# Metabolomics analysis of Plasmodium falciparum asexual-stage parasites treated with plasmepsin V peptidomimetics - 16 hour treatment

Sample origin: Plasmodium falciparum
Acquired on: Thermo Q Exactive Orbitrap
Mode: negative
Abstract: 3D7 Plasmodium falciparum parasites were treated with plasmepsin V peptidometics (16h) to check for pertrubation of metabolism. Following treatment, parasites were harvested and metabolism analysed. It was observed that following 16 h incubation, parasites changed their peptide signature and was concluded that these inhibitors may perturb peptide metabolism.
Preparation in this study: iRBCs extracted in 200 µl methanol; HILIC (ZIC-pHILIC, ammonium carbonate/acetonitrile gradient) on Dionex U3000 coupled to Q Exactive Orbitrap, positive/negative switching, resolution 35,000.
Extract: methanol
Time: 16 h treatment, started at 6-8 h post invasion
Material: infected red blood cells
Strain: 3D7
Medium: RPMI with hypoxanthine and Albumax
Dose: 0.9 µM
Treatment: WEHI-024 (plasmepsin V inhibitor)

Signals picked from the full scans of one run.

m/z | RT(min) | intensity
94.981 | 17.70 | 3.1e5
96.970 | 17.77 | 5.5e5
172.917 | 17.84 | 3.9e5
96.970 | 17.96 | 5.2e5
94.981 | 17.97 | 2.9e5
96.970 | 18.06 | 4.8e5
90.971 | 18.16 | 2.5e5
166.975 | 18.21 | 4.7e5
96.960 | 18.21 | 4.5e5
96.960 | 18.49 | 1.6e6
290.968 | 18.51 | 4.9e5
149.009 | 18.51 | 4.0e5
775.468 | 18.54 | 2.5e5
354.061 | 18.56 | 3.8e6
549.296 | 18.56 | 1.8e6
96.960 | 18.56 | 1.8e6
194.937 | 18.58 | 3.5e5
88.988 | 18.61 | 4.2e5
194.928 | 18.64 | 2.5e6
96.960 | 18.64 | 2.1e6
232.884 | 18.68 | 3.6e5
216.909 | 18.69 | 6.2e5
152.918 | 18.69 | 4.5e5
118.942 | 18.73 | 3.4e5
88.988 | 18.76 | 3.9e5
96.970 | 18.78 | 3.6e5
96.970 | 18.85 | 3.6e5
90.971 | 18.88 | 2.8e5
96.970 | 18.95 | 3.5e5
96.960 | 19.12 | 4.0e5
96.970 | 19.22 | 3.3e5
90.971 | 19.22 | 3.2e5
94.981 | 19.35 | 2.7e5
514.328 | 19.72 | 5.3e5
94.981 | 19.74 | 2.6e5
487.306 | 19.81 | 2.7e5
90.971 | 20.07 | 3.7e5
152.927 | 20.12 | 3.1e5
338.989 | 20.29 | 2.6e5
90.971 | 20.39 | 4.1e5
90.971 | 20.80 | 4.7e5
90.971 | 21.19 | 4.9e5
90.971 | 21.36 | 4.5e5
90.971 | 21.48 | 5.0e5
90.971 | 21.56 | 5.1e5
90.971 | 21.82 | 5.0e5
90.971 | 21.89 | 5.1e5
318.859 | 21.93 | 3.5e5
131.083 | 22.03 | 3.3e5
205.051 | 22.03 | 3.2e5
238.892 | 22.08 | 1.4e6
90.971 | 22.27 | 4.8e5
90.971 | 22.51 | 4.7e5
145.098 | 22.66 | 2.5e5
90.971 | 22.72 | 4.4e5
90.971 | 23.28 | 5.0e5
90.971 | 23.64 | 5.0e5
173.105 | 24.06 | 1.7e6
229.062 | 24.06 | 3.2e5
90.971 | 25.21 | 5.7e5
90.971 | 25.64 | 5.7e5
90.971 | 26.51 | 6.2e5
164.940 | 26.63 | 3.7e5
190.919 | 26.72 | 4.5e5
90.971 | 26.88 | 6.0e5
256.891 | 27.13 | 3.7e5
156.943 | 27.25 | 7.9e5
222.915 | 27.30 | 6.2e5
235.905 | 27.30 | 2.8e5
328.879 | 27.32 | 3.8e5
262.907 | 27.32 | 3.0e5
288.887 | 27.36 | 3.0e5
90.971 | 27.37 | 3.4e5
394.851 | 27.37 | 3.4e5
291.895 | 27.37 | 2.5e5
400.868 | 27.65 | 8.5e5
506.832 | 27.65 | 3.0e5
277.145 | 27.67 | 9.0e5
261.137 | 27.67 | 4.7e5
440.860 | 27.67 | 3.3e5
207.139 | 27.68 | 6.0e5
288.156 | 27.76 | 5.2e5
515.330 | 27.79 | 3.1e6
235.170 | 27.79 | 4.1e5
100.986 | 27.81 | 2.0e6
224.166 | 27.81 | 3.6e5
569.265 | 27.82 | 2.6e5
94.981 | 27.85 | 9.9e5
182.010 | 27.85 | 3.7e5
166.054 | 27.87 | 1.4e6
207.150 | 27.91 | 2.6e5
777.524 | 27.93 | 3.7e5
381.203 | 27.94 | 3.3e5
487.306 | 27.96 | 3.2e6
535.312 | 27.96 | 9.7e5
225.161 | 27.99 | 3.4e7
325.184 | 27.99 | 2.5e6
473.311 | 27.99 | 2.2e6
339.200 | 27.99 | 1.2e6
250.145 | 27.99 | 2.9e5
212.075 | 27.99 | 2.7e5
778.526 | 27.99 | 2.6e5
513.329 | 28.01 | 2.8e7
199.170 | 28.01 | 3.0e5
451.329 | 28.02 | 4.3e7
311.169 | 28.02 | 3.1e6
557.294 | 28.02 | 3.9e5
536.314 | 28.02 | 3.1e5
516.332 | 28.04 | 5.6e5
495.292 | 28.05 | 4.6e5
227.167 | 28.07 | 4.2e5
451.263 | 28.07 | 3.2e5
699.481 | 28.08 | 1.1e6
213.186 | 28.08 | 5.1e5
845.465 | 28.10 | 2.6e5
453.335 | 28.11 | 1.8e6
227.202 | 28.11 | 2.5e5
677.499 | 28.13 | 1.7e7
248.080 | 28.13 | 5.2e5
243.196 | 28.13 | 4.2e5
680.508 | 28.13 | 3.3e5
965.669 | 28.13 | 2.8e5
391.284 | 28.14 | 7.0e5
451.278 | 28.14 | 2.7e5
579.276 | 28.14 | 2.5e5
255.233 | 28.16 | 7.1e5
763.507 | 28.16 | 5.5e5
265.148 | 28.17 | 2.7e5
739.499 | 28.19 | 1.8e7
679.505 | 28.19 | 1.7e6
116.934 | 28.19 | 3.2e5
761.482 | 28.20 | 1.3e6
297.153 | 28.20 | 9.9e5
312.172 | 28.20 | 6.2e5
783.464 | 28.20 | 3.6e5
123.902 | 28.25 | 2.7e5
114.936 | 28.30 | 5.2e5
135.945 | 28.33 | 3.1e5
213.115 | 28.55 | 6.2e5
303.037 | 28.74 | 3.1e5
258.052 | 28.86 | 4.9e5
109.004 | 29.50 | 4.0e5
